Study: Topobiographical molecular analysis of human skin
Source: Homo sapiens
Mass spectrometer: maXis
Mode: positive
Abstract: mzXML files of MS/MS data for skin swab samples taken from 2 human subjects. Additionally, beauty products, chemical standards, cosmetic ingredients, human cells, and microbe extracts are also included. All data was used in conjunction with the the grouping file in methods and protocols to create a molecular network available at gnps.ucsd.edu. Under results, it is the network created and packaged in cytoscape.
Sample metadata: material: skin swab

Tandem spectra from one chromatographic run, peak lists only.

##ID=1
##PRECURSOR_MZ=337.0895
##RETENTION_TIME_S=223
Mass | RelativeIntensity (%)
---: | ---:
121.096 | 9.3
151.039 | 9.3
173.995 | 9.3
198.098 | 10.1
208.105 | 8.9
218.127 | 8.9
223.087 | 8.9
277.100 | 14.3
322.165 | 10.1
335.182 | 100.0
END

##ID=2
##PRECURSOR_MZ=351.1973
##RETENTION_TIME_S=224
Mass | RelativeIntensity (%)
---: | ---:
142.022 | 17.4
145.097 | 18.9
158.095 | 19.7
193.125 | 25.7
207.137 | 17.4
211.126 | 42.4
301.155 | 17.4
330.176 | 20.4
349.158 | 40.9
349.194 | 100.0
END

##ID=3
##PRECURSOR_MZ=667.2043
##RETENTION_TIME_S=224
Mass | RelativeIntensity (%)
---: | ---:
99.086 | 67.4
132.085 | 65.1
149.061 | 100.0
151.076 | 65.1
351.212 | 65.1
366.136 | 65.1
465.028 | 72.1
524.099 | 67.4
567.188 | 65.1
579.996 | 72.1
END

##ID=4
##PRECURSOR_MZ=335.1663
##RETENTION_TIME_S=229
Mass | RelativeIntensity (%)
---: | ---:
137.055 | 75.6
149.054 | 100.0
151.095 | 100.0
172.031 | 57.8
222.103 | 53.3
227.198 | 60.0
251.067 | 53.3
274.080 | 62.2
333.163 | 80.0
333.206 | 75.6
END

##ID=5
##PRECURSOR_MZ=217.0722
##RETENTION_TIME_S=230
Mass | RelativeIntensity (%)
---: | ---:
105.031 | 100.0
129.052 | 56.4
153.049 | 66.7
161.137 | 66.7
167.027 | 61.5
173.029 | 64.1
189.046 | 59.0
190.061 | 61.5
199.048 | 59.0
201.116 | 74.4
END

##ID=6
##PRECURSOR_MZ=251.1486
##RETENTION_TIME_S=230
Mass | RelativeIntensity (%)
---: | ---:
115.056 | 60.5
116.996 | 55.8
146.033 | 58.1
147.068 | 53.5
155.055 | 55.8
190.056 | 86.1
217.041 | 100.0
218.047 | 67.5
235.083 | 55.8
249.148 | 95.3
END

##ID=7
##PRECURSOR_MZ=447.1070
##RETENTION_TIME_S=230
Mass | RelativeIntensity (%)
---: | ---:
115.053 | 15.5
117.068 | 14.5
173.058 | 17.1
190.059 | 22.9
217.047 | 74.2
249.073 | 66.9
251.159 | 24.7
331.115 | 100.0
332.120 | 18.2
383.111 | 19.5
END

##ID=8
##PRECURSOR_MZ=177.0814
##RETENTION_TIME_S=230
Mass | RelativeIntensity (%)
---: | ---:
96.994 | 5.5
105.032 | 100.0
106.035 | 20.8
123.042 | 19.2
124.045 | 6.6
129.021 | 7.7
147.031 | 17.9
162.954 | 5.7
165.039 | 7.1
175.145 | 10.2
END

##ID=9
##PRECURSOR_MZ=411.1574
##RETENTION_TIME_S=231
Mass | RelativeIntensity (%)
---: | ---:
105.032 | 3.8
160.989 | 3.9
178.999 | 4.3
197.010 | 4.0
217.082 | 100.0
218.085 | 11.9
223.078 | 17.9
232.083 | 8.2
311.119 | 9.6
411.160 | 4.8
END

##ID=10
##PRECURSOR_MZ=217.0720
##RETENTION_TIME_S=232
Mass | RelativeIntensity (%)
---: | ---:
105.031 | 100.0
112.925 | 26.0
117.071 | 27.1
147.029 | 24.0
160.988 | 25.0
178.997 | 26.0
197.064 | 30.2
205.053 | 25.0
209.082 | 24.0
215.017 | 34.4
END

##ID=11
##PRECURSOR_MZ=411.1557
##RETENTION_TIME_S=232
Mass | RelativeIntensity (%)
---: | ---:
105.035 | 6.3
141.089 | 7.3
152.040 | 5.7
217.082 | 100.0
218.085 | 11.3
226.098 | 5.9
275.085 | 5.7
287.054 | 7.1
351.140 | 6.7
411.162 | 36.4
END

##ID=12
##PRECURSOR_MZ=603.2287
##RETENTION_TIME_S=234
Mass | RelativeIntensity (%)
---: | ---:
261.109 | 13.5
289.149 | 3.5
365.134 | 100.0
365.197 | 3.1
366.136 | 24.4
367.138 | 5.3
367.204 | 3.0
END

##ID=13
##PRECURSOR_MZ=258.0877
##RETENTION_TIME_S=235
Mass | RelativeIntensity (%)
---: | ---:
105.032 | 35.6
106.034 | 13.4
163.074 | 100.0
164.078 | 17.8
183.101 | 6.7
217.079 | 16.6
221.161 | 8.5
238.090 | 7.3
239.127 | 43.4
240.064 | 7.0
END

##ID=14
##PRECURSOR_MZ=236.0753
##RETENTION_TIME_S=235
Mass | RelativeIntensity (%)
---: | ---:
92.055 | 4.7
105.031 | 36.2
125.095 | 4.7
143.109 | 4.3
163.073 | 100.0
178.995 | 6.3
195.071 | 4.9
202.072 | 4.9
223.076 | 4.5
234.080 | 7.0
END

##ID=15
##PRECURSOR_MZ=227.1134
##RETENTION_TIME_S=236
Mass | RelativeIntensity (%)
---: | ---:
105.032 | 100.0
109.099 | 68.9
143.064 | 26.7
147.044 | 25.6
149.059 | 91.1
153.130 | 28.9
156.107 | 26.7
166.950 | 25.6
183.131 | 26.7
210.109 | 30.0
END

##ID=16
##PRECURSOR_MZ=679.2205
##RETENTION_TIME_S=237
Mass | RelativeIntensity (%)
---: | ---:
214.137 | 8.1
239.159 | 7.5
335.218 | 10.3
337.102 | 75.8
338.107 | 17.3
365.133 | 100.0
366.138 | 28.1
367.135 | 8.9
368.163 | 7.8
472.938 | 8.4
END

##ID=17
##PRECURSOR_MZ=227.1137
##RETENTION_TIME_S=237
Mass | RelativeIntensity (%)
---: | ---:
105.031 | 41.3
117.035 | 22.1
131.084 | 33.7
133.099 | 22.1
141.067 | 22.1
146.933 | 23.1
149.057 | 100.0
181.124 | 23.1
191.132 | 22.1
202.106 | 23.1
END

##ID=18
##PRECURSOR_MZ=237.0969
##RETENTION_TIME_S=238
Mass | RelativeIntensity (%)
---: | ---:
105.032 | 51.8
163.074 | 100.0
164.076 | 6.3
219.146 | 3.9
END

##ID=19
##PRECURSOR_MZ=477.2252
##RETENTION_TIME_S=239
Mass | RelativeIntensity (%)
---: | ---:
105.032 | 63.9
106.036 | 5.3
163.074 | 100.0
164.077 | 11.7
165.083 | 3.5
239.125 | 43.2
240.128 | 12.5
241.097 | 3.0
261.106 | 9.8
END

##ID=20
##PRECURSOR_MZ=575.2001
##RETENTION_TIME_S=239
Mass | RelativeIntensity (%)
---: | ---:
121.061 | 5.3
160.991 | 7.3
197.007 | 6.9
261.108 | 35.7
262.108 | 9.8
337.102 | 100.0
338.104 | 24.4
339.111 | 5.6
340.069 | 21.3
358.081 | 18.0
END

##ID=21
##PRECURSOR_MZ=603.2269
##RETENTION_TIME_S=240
Mass | RelativeIntensity (%)
---: | ---:
259.096 | 4.3
261.105 | 13.1
262.109 | 5.0
365.134 | 100.0
366.136 | 21.7
367.142 | 3.9
END

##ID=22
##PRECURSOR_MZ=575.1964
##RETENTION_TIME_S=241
Mass | RelativeIntensity (%)
---: | ---:
179.003 | 4.2
259.088 | 4.6
261.107 | 23.3
262.113 | 12.7
335.143 | 4.3
337.102 | 100.0
338.107 | 11.3
366.134 | 3.1
END

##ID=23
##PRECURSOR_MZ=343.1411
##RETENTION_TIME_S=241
Mass | RelativeIntensity (%)
---: | ---:
105.032 | 49.2
106.036 | 8.2
129.052 | 6.8
163.074 | 100.0
164.078 | 8.2
171.103 | 12.2
223.132 | 20.1
257.085 | 12.2
258.090 | 10.5
309.202 | 11.9
END

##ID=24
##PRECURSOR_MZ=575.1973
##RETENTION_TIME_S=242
Mass | RelativeIntensity (%)
---: | ---:
261.108 | 36.9
262.111 | 4.8
263.112 | 3.6
337.103 | 100.0
337.157 | 3.4
338.103 | 24.1
339.112 | 4.0
340.070 | 7.4
358.080 | 4.1
573.305 | 3.5
END

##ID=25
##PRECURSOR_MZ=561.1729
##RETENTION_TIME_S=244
Mass | RelativeIntensity (%)
---: | ---:
160.988 | 8.6
178.999 | 19.4
197.011 | 22.3
215.022 | 13.9
261.103 | 6.7
323.078 | 100.0
324.081 | 8.6
341.088 | 30.7
515.192 | 38.6
516.195 | 12.5
END

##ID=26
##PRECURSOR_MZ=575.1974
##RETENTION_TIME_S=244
Mass | RelativeIntensity (%)
---: | ---:
105.033 | 15.3
160.992 | 16.5
215.020 | 10.1
236.045 | 9.4
261.108 | 67.3
262.111 | 11.2
337.102 | 100.0
338.105 | 23.3
340.068 | 23.6
358.079 | 48.5
END

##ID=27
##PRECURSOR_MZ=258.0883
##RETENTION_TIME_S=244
Mass | RelativeIntensity (%)
---: | ---:
105.032 | 19.5
117.090 | 14.8
163.074 | 100.0
164.077 | 9.2
178.998 | 5.5
197.008 | 4.9
197.081 | 5.7
206.086 | 3.5
239.126 | 84.3
240.129 | 15.4
END

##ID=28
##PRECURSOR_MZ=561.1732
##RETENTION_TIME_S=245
Mass | RelativeIntensity (%)
---: | ---:
160.989 | 43.3
179.001 | 24.2
197.009 | 34.6
215.019 | 23.9
261.109 | 33.9
313.091 | 16.3
323.078 | 97.6
325.076 | 19.0
341.086 | 100.0
515.194 | 49.5
END

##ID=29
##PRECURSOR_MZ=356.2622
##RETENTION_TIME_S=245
Mass | RelativeIntensity (%)
---: | ---:
101.063 | 47.8
131.047 | 33.3
140.142 | 97.1
163.071 | 60.9
197.076 | 36.2
243.102 | 34.8
258.097 | 100.0
273.047 | 34.8
303.228 | 55.0
353.225 | 34.8
END

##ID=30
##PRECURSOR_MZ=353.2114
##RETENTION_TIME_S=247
Mass | RelativeIntensity (%)
---: | ---:
105.069 | 47.4
161.129 | 45.6
185.057 | 45.6
189.054 | 40.4
197.137 | 45.6
258.113 | 52.7
311.135 | 43.9
336.216 | 42.1
338.164 | 42.1
351.214 | 100.0
END

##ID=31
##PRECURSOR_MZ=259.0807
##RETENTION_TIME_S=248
Mass | RelativeIntensity (%)
---: | ---:
105.033 | 9.1
106.037 | 7.3
106.085 | 16.7
161.134 | 7.3
163.073 | 18.5
164.077 | 35.5
180.066 | 7.6
185.149 | 9.7
199.167 | 100.0
200.175 | 11.5
END

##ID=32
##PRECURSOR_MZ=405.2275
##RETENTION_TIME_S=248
Mass | RelativeIntensity (%)
---: | ---:
171.099 | 18.7
189.110 | 30.9
217.143 | 29.5
227.126 | 24.6
245.136 | 34.5
369.226 | 32.0
370.232 | 6.3
387.235 | 100.0
388.240 | 25.5
389.243 | 10.6
END

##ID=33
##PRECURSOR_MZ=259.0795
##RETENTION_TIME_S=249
Mass | RelativeIntensity (%)
---: | ---:
105.032 | 23.4
106.086 | 20.4
110.067 | 13.6
117.088 | 13.6
164.077 | 56.8
187.104 | 14.2
187.167 | 14.8
196.075 | 16.7
199.057 | 14.2
199.167 | 100.0
END

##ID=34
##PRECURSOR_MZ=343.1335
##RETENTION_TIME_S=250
Mass | RelativeIntensity (%)
---: | ---:
105.032 | 32.6
120.993 | 3.7
154.974 | 4.5
163.074 | 100.0
164.077 | 14.1
165.103 | 4.2
193.130 | 4.0
277.176 | 3.7
291.204 | 4.6
323.082 | 5.7
END

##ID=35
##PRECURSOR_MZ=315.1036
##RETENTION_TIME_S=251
Mass | RelativeIntensity (%)
---: | ---:
105.033 | 38.5
106.034 | 18.5
129.053 | 6.0
149.057 | 100.0
150.061 | 24.2
157.062 | 6.0
237.146 | 6.2
273.057 | 6.8
295.103 | 6.5
313.163 | 9.9
END

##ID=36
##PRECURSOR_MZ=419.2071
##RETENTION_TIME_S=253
Mass | RelativeIntensity (%)
---: | ---:
101.058 | 11.9
111.043 | 11.3
129.051 | 7.2
191.067 | 7.6
201.111 | 100.0
202.114 | 7.6
273.167 | 38.0
401.215 | 66.9
402.214 | 26.1
403.222 | 7.9
END

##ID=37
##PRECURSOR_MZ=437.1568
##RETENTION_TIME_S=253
Mass | RelativeIntensity (%)
---: | ---:
129.068 | 17.0
201.110 | 100.0
235.131 | 19.3
273.165 | 36.9
339.665 | 15.9
377.155 | 65.4
378.156 | 18.7
401.216 | 95.5
402.220 | 37.5
419.220 | 21.6
END

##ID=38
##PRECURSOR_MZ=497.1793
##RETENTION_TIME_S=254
Mass | RelativeIntensity (%)
---: | ---:
259.092 | 100.0
260.094 | 21.9
261.107 | 35.9
262.112 | 6.5
END

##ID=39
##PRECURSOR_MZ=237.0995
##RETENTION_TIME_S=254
Mass | RelativeIntensity (%)
---: | ---:
97.061 | 9.8
105.032 | 57.2
106.037 | 5.9
115.074 | 40.7
116.075 | 7.1
163.074 | 100.0
164.077 | 11.0
177.087 | 4.4
197.012 | 4.0
227.049 | 5.3
END

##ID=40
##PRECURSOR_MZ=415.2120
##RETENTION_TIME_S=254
Mass | RelativeIntensity (%)
---: | ---:
143.112 | 19.4
167.070 | 18.7
171.099 | 37.4
227.125 | 100.0
247.167 | 18.7
259.090 | 79.2
261.109 | 40.3
261.141 | 20.2
397.221 | 27.3
401.202 | 20.2
END

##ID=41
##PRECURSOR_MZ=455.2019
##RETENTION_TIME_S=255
Mass | RelativeIntensity (%)
---: | ---:
133.100 | 55.4
165.091 | 53.2
167.081 | 57.5
227.126 | 66.0
246.139 | 51.1
259.091 | 83.0
261.107 | 70.2
383.167 | 100.0
441.238 | 70.2
453.692 | 57.5
END

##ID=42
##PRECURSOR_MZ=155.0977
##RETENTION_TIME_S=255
Mass | RelativeIntensity (%)
---: | ---:
95.048 | 12.4
95.084 | 8.4
107.085 | 7.5
109.065 | 11.6
109.100 | 100.0
110.103 | 13.7
115.056 | 7.2
119.081 | 10.0
137.094 | 23.1
138.098 | 10.5
END

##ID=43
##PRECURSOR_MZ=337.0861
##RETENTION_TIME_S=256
Mass | RelativeIntensity (%)
---: | ---:
115.007 | 25.8
148.986 | 22.7
151.063 | 22.7
174.024 | 23.7
185.114 | 27.8
186.873 | 26.8
190.119 | 30.9
197.006 | 24.7
252.121 | 22.7
335.213 | 100.0
END

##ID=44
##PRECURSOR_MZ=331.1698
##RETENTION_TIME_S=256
Mass | RelativeIntensity (%)
---: | ---:
105.033 | 35.0
149.057 | 100.0
150.060 | 13.1
163.046 | 8.8
177.085 | 17.7
201.135 | 8.8
207.097 | 9.8
226.210 | 10.8
227.215 | 10.5
236.082 | 8.5
END

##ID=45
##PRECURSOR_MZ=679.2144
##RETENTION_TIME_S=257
Mass | RelativeIntensity (%)
---: | ---:
105.072 | 7.7
337.102 | 84.4
338.106 | 19.6
353.156 | 7.1
365.133 | 100.0
365.186 | 7.9
366.131 | 26.2
367.142 | 12.7
413.919 | 7.7
599.551 | 7.9
END

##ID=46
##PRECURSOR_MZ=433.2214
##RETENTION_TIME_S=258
Mass | RelativeIntensity (%)
---: | ---:
171.100 | 9.9
189.109 | 7.7
227.125 | 65.2
228.130 | 10.1
245.136 | 50.6
246.140 | 8.8
397.220 | 27.3
398.220 | 7.1
415.229 | 100.0
416.233 | 16.5
END

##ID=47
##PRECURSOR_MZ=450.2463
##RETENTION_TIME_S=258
Mass | RelativeIntensity (%)
---: | ---:
125.098 | 9.1
171.098 | 9.8
189.108 | 8.9
227.126 | 70.7
228.126 | 21.8
245.136 | 46.6
246.136 | 11.4
397.221 | 22.0
415.231 | 100.0
416.234 | 13.4
END

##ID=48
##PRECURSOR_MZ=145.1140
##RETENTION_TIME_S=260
Mass | RelativeIntensity (%)
---: | ---:
97.062 | 11.6
99.078 | 11.6
103.072 | 92.7
104.079 | 16.5
109.101 | 18.9
115.073 | 23.8
117.090 | 100.0
118.095 | 14.6
122.019 | 15.2
131.023 | 13.4
END

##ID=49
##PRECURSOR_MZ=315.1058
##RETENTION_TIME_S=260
Mass | RelativeIntensity (%)
---: | ---:
93.065 | 6.4
105.031 | 57.8
107.048 | 25.8
149.059 | 100.0
149.127 | 9.7
150.059 | 11.0
177.086 | 7.9
191.104 | 6.4
251.070 | 6.4
277.215 | 7.4
END

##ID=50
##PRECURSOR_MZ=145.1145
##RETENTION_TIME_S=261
Mass | RelativeIntensity (%)
---: | ---:
101.953 | 10.7
103.074 | 98.0
104.008 | 10.7
109.102 | 39.1
115.075 | 22.2
117.089 | 100.0
121.085 | 10.3
125.095 | 9.1
127.113 | 16.1
130.078 | 10.3
END

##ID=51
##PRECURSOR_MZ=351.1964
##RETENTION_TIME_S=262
Mass | RelativeIntensity (%)
---: | ---:
116.998 | 26.7
133.099 | 26.7
151.095 | 54.7
183.101 | 26.7
210.089 | 36.1
232.079 | 30.2
239.163 | 27.9
265.152 | 36.1
339.104 | 27.9
349.196 | 100.0
END

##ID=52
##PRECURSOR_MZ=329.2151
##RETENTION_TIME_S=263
Mass | RelativeIntensity (%)
---: | ---:
105.032 | 9.7
149.058 | 100.0
157.119 | 12.0
163.073 | 11.0
173.116 | 18.7
195.138 | 24.3
269.136 | 11.0
275.196 | 10.0
293.210 | 39.3
311.216 | 33.7
END

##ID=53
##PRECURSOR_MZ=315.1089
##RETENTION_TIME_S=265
Mass | RelativeIntensity (%)
---: | ---:
105.032 | 58.2
123.018 | 8.7
149.059 | 100.0
150.060 | 29.9
167.068 | 8.4
177.087 | 11.6
178.092 | 7.7
206.097 | 8.4
277.209 | 14.8
313.160 | 16.7
END

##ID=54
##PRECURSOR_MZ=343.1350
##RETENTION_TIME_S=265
Mass | RelativeIntensity (%)
---: | ---:
105.031 | 47.6
106.033 | 7.3
153.091 | 6.2
163.073 | 100.0
164.078 | 14.8
207.103 | 5.5
211.133 | 7.5
252.130 | 6.4
291.186 | 5.7
341.263 | 7.3
END

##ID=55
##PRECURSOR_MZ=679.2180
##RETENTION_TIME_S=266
Mass | RelativeIntensity (%)
---: | ---:
133.067 | 5.8
229.070 | 7.0
255.141 | 5.8
337.102 | 38.8
338.105 | 16.0
365.135 | 100.0
366.139 | 19.0
367.142 | 6.6
389.966 | 6.0
572.195 | 6.6
END

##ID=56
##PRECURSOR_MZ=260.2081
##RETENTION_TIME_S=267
Mass | RelativeIntensity (%)
---: | ---:
106.085 | 100.0
125.057 | 12.3
155.141 | 10.9
199.167 | 65.9
200.169 | 10.9
200.194 | 12.3
211.062 | 10.9
219.079 | 11.4
242.099 | 10.9
242.213 | 16.6
END

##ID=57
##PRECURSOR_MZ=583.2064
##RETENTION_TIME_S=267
Mass | RelativeIntensity (%)
---: | ---:
97.062 | 94.0
131.082 | 100.0
143.083 | 87.9
239.122 | 72.8
307.101 | 72.8
337.159 | 75.8
365.133 | 72.8
390.213 | 84.9
390.681 | 72.8
523.208 | 84.9
END

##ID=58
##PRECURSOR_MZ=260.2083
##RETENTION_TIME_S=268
Mass | RelativeIntensity (%)
---: | ---:
105.032 | 9.5
106.084 | 100.0
107.089 | 7.2
135.116 | 7.5
139.071 | 6.6
198.076 | 7.8
199.167 | 26.9
242.208 | 12.7
258.100 | 11.8
258.253 | 6.9
END

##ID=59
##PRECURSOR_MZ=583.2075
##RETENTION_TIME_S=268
Mass | RelativeIntensity (%)
---: | ---:
129.071 | 57.8
137.060 | 60.0
192.887 | 57.8
261.111 | 57.8
297.121 | 62.2
409.188 | 60.0
439.223 | 57.8
523.211 | 95.5
581.174 | 60.0
581.367 | 100.0
END

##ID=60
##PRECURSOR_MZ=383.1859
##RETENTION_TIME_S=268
Mass | RelativeIntensity (%)
---: | ---:
105.029 | 75.0
133.102 | 66.7
149.057 | 72.2
211.096 | 72.2
211.171 | 66.7
323.995 | 69.4
376.183 | 75.0
381.134 | 100.0
381.218 | 83.3
381.256 | 91.7
END
